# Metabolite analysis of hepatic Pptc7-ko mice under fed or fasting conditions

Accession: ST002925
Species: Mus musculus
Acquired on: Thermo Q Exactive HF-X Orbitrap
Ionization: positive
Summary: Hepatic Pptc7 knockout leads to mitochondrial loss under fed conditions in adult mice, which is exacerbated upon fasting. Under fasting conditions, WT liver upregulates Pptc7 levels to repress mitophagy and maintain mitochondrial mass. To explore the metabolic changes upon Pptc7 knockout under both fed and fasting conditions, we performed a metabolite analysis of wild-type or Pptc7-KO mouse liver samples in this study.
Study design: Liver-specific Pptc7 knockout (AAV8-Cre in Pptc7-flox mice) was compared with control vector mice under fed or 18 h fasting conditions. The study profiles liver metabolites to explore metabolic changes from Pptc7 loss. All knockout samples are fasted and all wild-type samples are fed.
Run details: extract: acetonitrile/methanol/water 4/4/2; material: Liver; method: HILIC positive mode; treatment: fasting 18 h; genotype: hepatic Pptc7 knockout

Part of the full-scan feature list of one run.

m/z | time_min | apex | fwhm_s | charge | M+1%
508.3401 | 8.12 | 2.6e5 | 3 | - | -
576.2807 | 8.13 | 1.3e6 | 3 | 1 | 27
515.3128 | 8.13 | 7.0e5 | 2 | - | -
125.1075 | 8.13 | 5.3e5 | 18 | - | -
363.1623 | 8.13 | 5.1e5 | 4 | - | -
478.3306 | 8.13 | 4.9e5 | 2 | - | -
140.0682 | 8.13 | 4.7e5 | 4 | - | -
497.0565 | 8.13 | 4.2e5 | 2 | - | -
624.3242 | 8.13 | 3.9e5 | 3 | - | -
554.3927 | 8.13 | 3.9e5 | 2 | - | -
507.3246 | 8.13 | 3.4e5 | 3 | 2 | 96
305.3031 | 8.13 | 3.3e5 | 48 | - | -
434.2873 | 8.13 | 3.2e5 | 2 | - | -
228.0218 | 8.13 | 3.1e5 | 9 | - | -
244.9540 | 8.13 | 3.1e5 | 6 | - | -
570.2627 | 8.13 | 2.8e5 | 3 | - | -
830.5629 | 8.13 | 2.6e5 | 8 | - | -
600.3260 | 8.14 | 1.8e6 | 2 | 1 | 30
594.3078 | 8.14 | 1.4e6 | 3 | - | -
98.0969 | 8.14 | 1.3e6 | 6 | - | -
603.2956 | 8.14 | 1.2e6 | 3 | 1 | 29
578.3302 | 8.14 | 9.2e5 | 3 | 1 | 48
288.1602 | 8.14 | 7.2e5 | 2 | - | -
408.2717 | 8.14 | 6.8e5 | 3 | - | -
616.2899 | 8.14 | 5.4e5 | 3 | - | -
120.9664 | 8.14 | 5.0e5 | 23 | - | -
621.3040 | 8.14 | 4.9e5 | 4 | 1 | 41
329.0067 | 8.14 | 4.0e5 | 12 | - | -
398.2414 | 8.14 | 3.0e5 | 9 | - | -
426.9873 | 8.14 | 2.4e5 | 11 | - | -
453.1670 | 8.14 | 2.4e5 | 14 | - | -
116.1073 | 8.15 | 1.6e6 | 5 | - | -
516.3056 | 8.15 | 1.5e6 | 3 | 1 | 28
286.2011 | 8.15 | 1.4e6 | 5 | 1 | 19
410.2893 | 8.15 | 1.0e6 | 4 | 1 | 27
344.9843 | 8.15 | 8.3e5 | 12 | - | -
583.3246 | 8.15 | 6.1e5 | 4 | 1 | 35
304.0079 | 8.15 | 4.5e5 | 9 | - | -
510.3922 | 8.15 | 2.6e5 | 2 | - | -
482.3241 | 8.16 | 7.4e5 | 3 | 1 | 36
406.2562 | 8.16 | 3.5e5 | 2 | - | -
130.0975 | 8.16 | 2.9e5 | 4 | - | -
217.1546 | 8.17 | 3.6e5 | 4 | - | -
100.0874 | 8.17 | 3.3e5 | 21 | - | -
468.3085 | 8.18 | 6.1e5 | 3 | 1 | 25
482.3605 | 8.19 | 8.9e5 | 3 | 1 | 22
172.1331 | 8.19 | 6.6e5 | 8 | 1 | 10
504.3424 | 8.19 | 2.4e5 | 3 | - | -
210.0500 | 8.20 | 2.9e6 | 6 | 1 | 9
132.0843 | 8.20 | 7.4e5 | 7 | - | -
274.2010 | 8.20 | 6.6e5 | 3 | 1 | 15
103.0547 | 8.20 | 4.1e5 | 9 | - | -
829.5548 | 8.20 | 3.9e5 | 6 | - | -
286.0361 | 8.20 | 3.7e5 | 6 | - | -
382.2576 | 8.20 | 3.1e5 | 6 | - | -
292.0529 | 8.20 | 2.9e5 | 7 | - | -
368.0392 | 8.20 | 2.8e5 | 6 | - | -
207.1127 | 8.20 | 2.7e5 | 9 | - | -
123.9410 | 8.20 | 2.6e5 | 58 | - | -
144.0808 | 8.20 | 2.4e5 | 4 | - | -
226.0240 | 8.20 | 2.4e5 | 6 | - | -
780.5511 | 8.21 | 2.2e6 | 9 | - | -
165.1022 | 8.21 | 7.0e5 | 5 | - | -
191.0402 | 8.21 | 5.1e5 | 8 | - | -
169.9857 | 8.21 | 5.0e5 | 8 | - | -
271.1031 | 8.21 | 4.7e5 | 3 | - | -
140.0682 | 8.21 | 4.6e5 | 3 | - | -
796.5243 | 8.21 | 4.2e5 | 3 | 1 | 57
79.9903 | 8.21 | 3.7e5 | 64 | - | -
185.9597 | 8.21 | 2.6e5 | 8 | - | -
778.5351 | 8.21 | 2.6e5 | 4 | - | -
204.1052 | 8.23 | 6.1e5 | 7 | - | -
192.1594 | 8.23 | 5.0e5 | 4 | - | -
360.2742 | 8.24 | 2.9e6 | 3 | 1 | 21
380.2406 | 8.24 | 2.8e5 | 3 | - | -
74.0971 | 8.25 | 1.4e6 | 12 | 1 | 5
156.1383 | 8.25 | 1.0e6 | 10 | 1 | 11
124.0871 | 8.25 | 7.9e5 | 11 | - | -
570.2825 | 8.26 | 3.1e5 | 6 | - | -
168.1494 | 8.26 | 2.4e5 | 13 | - | -
100.1125 | 8.27 | 3.0e5 | 9 | - | -
209.0919 | 8.28 | 4.8e5 | 5 | - | -
170.1287 | 8.29 | 5.9e5 | 19 | - | -
526.3138 | 8.29 | 5.8e5 | 4 | 1 | 31
157.1335 | 8.30 | 4.6e5 | 8 | - | -
172.1192 | 8.31 | 2.9e5 | 3 | - | -
282.1674 | 8.34 | 1.3e6 | 3 | 1 | 13
156.1131 | 8.34 | 8.8e5 | 17 | 1 | 9
262.0909 | 8.34 | 4.0e5 | 6 | - | -
85.0766 | 8.34 | 3.5e5 | 11 | - | -
240.1090 | 8.34 | 3.5e5 | 5 | - | -
437.1928 | 8.34 | 3.2e5 | 21 | - | -
318.0773 | 8.34 | 2.9e5 | 11 | 1 | 18
498.2829 | 8.34 | 2.6e5 | 5 | - | -
101.0714 | 8.35 | 7.6e5 | 9 | - | -
115.0869 | 8.35 | 5.7e5 | 11 | - | -
332.2428 | 8.36 | 2.6e6 | 3 | 1 | 18
107.9671 | 8.36 | 1.1e6 | 16 | - | -
148.9934 | 8.36 | 7.1e5 | 64 | - | -
258.0687 | 8.37 | 9.2e5 | 9 | - | -
